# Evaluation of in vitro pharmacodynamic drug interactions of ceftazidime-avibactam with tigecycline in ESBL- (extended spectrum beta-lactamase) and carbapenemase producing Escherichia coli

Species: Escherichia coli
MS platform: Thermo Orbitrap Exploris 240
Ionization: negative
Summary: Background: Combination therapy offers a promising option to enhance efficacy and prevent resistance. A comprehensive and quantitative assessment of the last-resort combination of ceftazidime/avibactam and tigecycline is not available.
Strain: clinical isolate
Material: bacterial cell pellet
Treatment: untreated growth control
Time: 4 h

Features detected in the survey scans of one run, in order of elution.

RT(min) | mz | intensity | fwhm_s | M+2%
12.36 | 788.0894 | 7.5e4 | 7 | -
12.37 | 383.0527 | 1.1e6 | 8 | -
12.37 | 179.0383 | 1.7e5 | 36 | -
12.37 | 250.9817 | 1.7e5 | 22 | -
12.37 | 401.5289 | 1.3e5 | 7 | -
12.37 | 60.0195 | 9.4e4 | 4 | -
12.37 | 136.8634 | 7.3e4 | 24 | -
12.38 | 116.9286 | 5.8e5 | 6 | -
12.38 | 117.0194 | 4.6e5 | 13 | -
12.38 | 208.9347 | 2.7e5 | 23 | -
12.38 | 383.5483 | 1.2e5 | 9 | -
12.38 | 134.8663 | 9.8e4 | 26 | -
12.38 | 286.9120 | 9.1e4 | 22 | -
12.39 | 273.1205 | 7.0e5 | 5 | -
12.39 | 255.1100 | 1.5e5 | 5 | -
12.39 | 394.0437 | 8.3e4 | 7 | -
12.40 | 210.9318 | 1.0e5 | 23 | -
12.40 | 106.0412 | 9.7e4 | 4 | -
12.41 | 134.8948 | 9.6e5 | 11 | -
12.41 | 96.9697 | 6.8e5 | 2 | -
12.41 | 155.0019 | 6.3e5 | 19 | -
12.41 | 235.9537 | 1.3e5 | 23 | -
12.41 | 313.9311 | 1.2e5 | 24 | -
12.41 | 229.0831 | 1.1e5 | 6 | -
12.41 | 78.9591 | 1.0e5 | 2 | -
12.42 | 147.0300 | 1.8e6 | 6 | 2
12.42 | 129.0195 | 1.5e5 | 7 | -
12.42 | 260.0888 | 1.2e5 | 6 | -
12.42 | 247.0936 | 8.7e4 | 4 | -
12.43 | 233.0780 | 1.4e6 | 3 | -
12.43 | 272.8833 | 1.3e6 | 3 | -
12.43 | 195.9059 | 9.9e5 | 3 | 2
12.43 | 236.9529 | 7.8e5 | 12 | 3
12.43 | 192.9115 | 3.1e5 | 3 | -
12.43 | 273.8832 | 2.6e5 | 3 | -
12.43 | 350.8610 | 1.2e5 | 3 | -
12.43 | 160.0253 | 9.6e4 | 3 | -
12.43 | 237.9530 | 9.6e4 | 25 | -
12.43 | 314.9305 | 9.2e4 | 25 | -
12.43 | 246.9552 | 7.5e4 | 3 | -
12.44 | 274.8801 | 8.4e4 | 3 | -
12.44 | 240.8428 | 8.1e4 | 3 | -
12.45 | 352.8502 | 1.6e5 | 3 | -
12.45 | 290.0995 | 7.9e4 | 6 | -
12.46 | 96.9713 | 1.8e5 | 6 | -
12.46 | 245.1143 | 1.6e5 | 6 | -
12.46 | 227.1039 | 7.2e4 | 6 | -
12.47 | 182.9970 | 2.1e5 | 15 | -
12.47 | 232.9024 | 1.3e5 | 13 | -
12.47 | 434.8646 | 1.1e5 | 13 | -
12.47 | 158.9255 | 1.0e5 | 9 | -
12.48 | 61.0182 | 2.1e6 | 8 | -
12.48 | 197.8951 | 1.2e6 | 11 | 1
12.48 | 178.8844 | 1.1e6 | 10 | -
12.48 | 178.9729 | 2.2e5 | 19 | -
12.48 | 179.8846 | 1.1e5 | 10 | -
12.48 | 384.9460 | 8.3e4 | 11 | -
12.49 | 78.9591 | 1.7e6 | 11 | -
12.49 | 194.9006 | 5.2e5 | 10 | -
12.49 | 296.8202 | 1.8e5 | 8 | -
12.49 | 198.9180 | 1.6e5 | 13 | -
12.49 | 428.8565 | 1.2e5 | 9 | -
12.49 | 231.0624 | 1.0e5 | 5 | -
12.49 | 532.8411 | 8.4e4 | 11 | -
12.49 | 450.8385 | 7.9e4 | 14 | -
12.50 | 61.0181 | 2.1e6 | 2 | -
12.50 | 292.9235 | 6.8e5 | 6 | -
12.50 | 254.9134 | 4.7e5 | 12 | -
12.50 | 314.9055 | 4.3e5 | 10 | -
12.50 | 231.0987 | 4.0e5 | 5 | -
12.50 | 216.9285 | 3.9e5 | 12 | -
12.50 | 412.8827 | 2.9e5 | 8 | -
12.50 | 334.8799 | 1.9e5 | 8 | -
12.50 | 278.9497 | 1.9e5 | 7 | -
12.50 | 213.0882 | 1.8e5 | 5 | -
12.50 | 184.9858 | 1.7e5 | 19 | -
12.50 | 330.8795 | 1.4e5 | 12 | -
12.50 | 329.0759 | 9.5e4 | 5 | -
12.50 | 354.8391 | 7.5e4 | 11 | -
12.50 | 512.8229 | 7.2e4 | 6 | -
12.50 | 414.8463 | 7.1e4 | 6 | -
12.51 | 174.9471 | 7.0e5 | 18 | -
12.51 | 229.0120 | 1.1e5 | 8 | -
12.51 | 198.9834 | 8.9e4 | 16 | -
12.54 | 116.9287 | 1.6e5 | 8 | -
12.55 | 61.0181 | 2.0e6 | 3 | -
12.55 | 336.8877 | 1.2e5 | 16 | -
12.55 | 207.9922 | 9.5e4 | 12 | -
12.55 | 196.8891 | 7.5e4 | 11 | -
12.56 | 236.9028 | 1.6e5 | 12 | -
12.56 | 314.8802 | 1.5e5 | 14 | -
12.57 | 61.0181 | 2.0e6 | 2 | -
12.57 | 83.0251 | 4.7e5 | 16 | -
12.57 | 106.0411 | 2.4e5 | 3 | -
12.57 | 166.9752 | 1.4e5 | 6 | -
12.57 | 91.0302 | 9.8e4 | 22 | -
12.59 | 152.9865 | 4.2e5 | 11 | -
12.62 | 352.8616 | 8.3e4 | 16 | -
12.63 | 61.0181 | 2.0e6 | 4 | -
12.63 | 352.8501 | 2.3e5 | 12 | -
12.63 | 252.9244 | 1.1e5 | 14 | -
12.64 | 312.8912 | 7.9e4 | 11 | -
12.64 | 111.0089 | 7.4e4 | 17 | -
12.65 | 83.0251 | 3.5e5 | 2 | -
12.65 | 234.9138 | 1.2e5 | 14 | -
12.65 | 270.8889 | 7.1e4 | 12 | -
12.66 | 272.8833 | 1.2e6 | 12 | -
12.66 | 350.8611 | 1.5e5 | 12 | -
12.66 | 274.8803 | 8.2e4 | 14 | -
12.67 | 116.9287 | 4.6e5 | 7 | -
12.67 | 314.9306 | 8.6e4 | 52 | -
12.67 | 62.7834 | 7.0e4 | 6 | -
12.68 | 268.9161 | 7.8e4 | 8 | -
12.69 | 192.9116 | 3.6e5 | 11 | -
12.69 | 196.9025 | 1.8e5 | 10 | -
12.69 | 88.9881 | 7.0e4 | 12 | -
12.70 | 191.0199 | 1.3e6 | 13 | -
12.70 | 274.8723 | 1.0e6 | 12 | -
12.70 | 275.8722 | 1.6e5 | 12 | -
12.71 | 587.0298 | 2.5e5 | 5 | -
12.71 | 133.9919 | 1.4e5 | 24 | -
12.71 | 603.0038 | 1.3e5 | 4 | -
12.71 | 545.9811 | 9.6e4 | 7 | -
12.71 | 304.9792 | 9.0e4 | 16 | -
12.72 | 448.0046 | 1.2e5 | 9 | -
12.72 | 685.0065 | 1.1e5 | 5 | -
12.72 | 200.9865 | 8.1e4 | 8 | -
12.73 | 195.9060 | 1.0e6 | 11 | 2
12.73 | 155.0019 | 6.1e5 | 12 | -
12.73 | 205.0355 | 2.0e5 | 19 | -
12.73 | 237.9530 | 1.1e5 | 14 | -
12.73 | 265.1480 | 8.1e4 | 7 | -
12.74 | 236.9529 | 8.0e5 | 14 | -
12.74 | 273.8832 | 2.2e5 | 13 | -
12.75 | 133.0144 | 7.0e5 | 11 | -
12.75 | 618.0853 | 4.5e5 | 4 | 6
12.75 | 168.9814 | 4.4e5 | 5 | 4
12.75 | 83.0252 | 4.0e5 | 14 | -
12.75 | 106.0412 | 1.3e5 | 3 | -
12.76 | 61.0182 | 2.1e6 | 2 | -
12.76 | 134.8948 | 7.9e5 | 4 | -
12.76 | 259.0225 | 1.4e5 | 6 | -
12.76 | 154.9658 | 8.2e4 | 11 | -
12.78 | 322.0448 | 9.4e5 | 6 | -
12.78 | 420.0221 | 7.6e4 | 7 | -
12.83 | 124.0197 | 1.8e5 | 6 | -
12.84 | 61.0181 | 1.9e6 | 4 | -
12.84 | 366.9902 | 1.2e5 | 14 | -
12.84 | 246.0338 | 9.0e4 | 11 | -
12.85 | 61.0182 | 1.9e6 | 6 | -
12.85 | 249.0267 | 3.9e5 | 12 | -
12.85 | 246.0276 | 2.1e5 | 11 | -
12.86 | 269.0128 | 2.3e5 | 14 | -
12.86 | 219.0624 | 1.5e5 | 6 | -
12.86 | 284.9868 | 8.4e4 | 16 | -
12.86 | 248.0303 | 7.3e4 | 11 | -
12.87 | 261.0382 | 4.8e5 | 6 | -
12.88 | 233.0781 | 3.5e5 | 8 | -
12.90 | 96.9697 | 1.2e6 | 14 | -
12.90 | 106.0412 | 1.3e5 | 6 | -
12.91 | 133.0144 | 4.8e5 | 32 | -
12.92 | 119.0171 | 2.6e5 | 59 | -
12.92 | 122.9800 | 8.9e4 | 21 | -
12.92 | 349.5357 | 7.1e4 | 5 | -
12.93 | 61.0181 | 2.0e6 | 11 | -
12.93 | 338.5445 | 9.6e5 | 6 | -
12.93 | 155.0019 | 6.5e5 | 9 | -
12.93 | 83.0251 | 4.0e5 | 3 | -
12.93 | 678.0949 | 2.7e5 | 6 | 7
12.96 | 259.0225 | 1.3e5 | 6 | -
12.96 | 187.0250 | 1.1e5 | 7 | -
12.97 | 115.0038 | 9.4e5 | 6 | -
12.98 | 71.0139 | 3.1e5 | 6 | -
12.98 | 119.0171 | 2.7e5 | 44 | -
13.00 | 146.9661 | 4.5e5 | 9 | -
13.00 | 289.0332 | 1.7e5 | 6 | -
13.02 | 146.9661 | 5.1e5 | 12 | -
13.02 | 83.0251 | 4.3e5 | 7 | -
13.02 | 106.0412 | 2.5e5 | 3 | -
13.04 | 61.0182 | 1.9e6 | 3 | -
13.07 | 61.0181 | 1.9e6 | 4 | -
13.09 | 61.0182 | 1.9e6 | 2 | -
13.09 | 129.0195 | 1.9e5 | 4 | -
13.09 | 85.0296 | 8.7e4 | 12 | -
13.10 | 189.0519 | 4.9e5 | 5 | -
13.10 | 173.0093 | 4.2e5 | 6 | -
13.10 | 362.0514 | 2.2e5 | 7 | -
13.10 | 179.0383 | 1.8e5 | 50 | -
13.10 | 601.1620 | 9.0e4 | 5 | -
13.11 | 639.1089 | 1.4e6 | 5 | 6
13.11 | 155.0019 | 6.4e5 | 11 | -
13.11 | 235.9537 | 2.2e5 | 42 | -
13.11 | 288.9091 | 7.8e4 | 31 | -
13.12 | 61.0181 | 1.9e6 | 4 | -
13.12 | 313.9312 | 2.5e5 | 39 | -
13.12 | 278.0006 | 1.9e5 | 40 | -
13.12 | 286.9121 | 1.6e5 | 36 | -
13.15 | 242.1512 | 1.8e5 | 7 | -
13.18 | 146.9661 | 5.4e5 | 7 | -
13.18 | 83.0251 | 4.1e5 | 11 | -
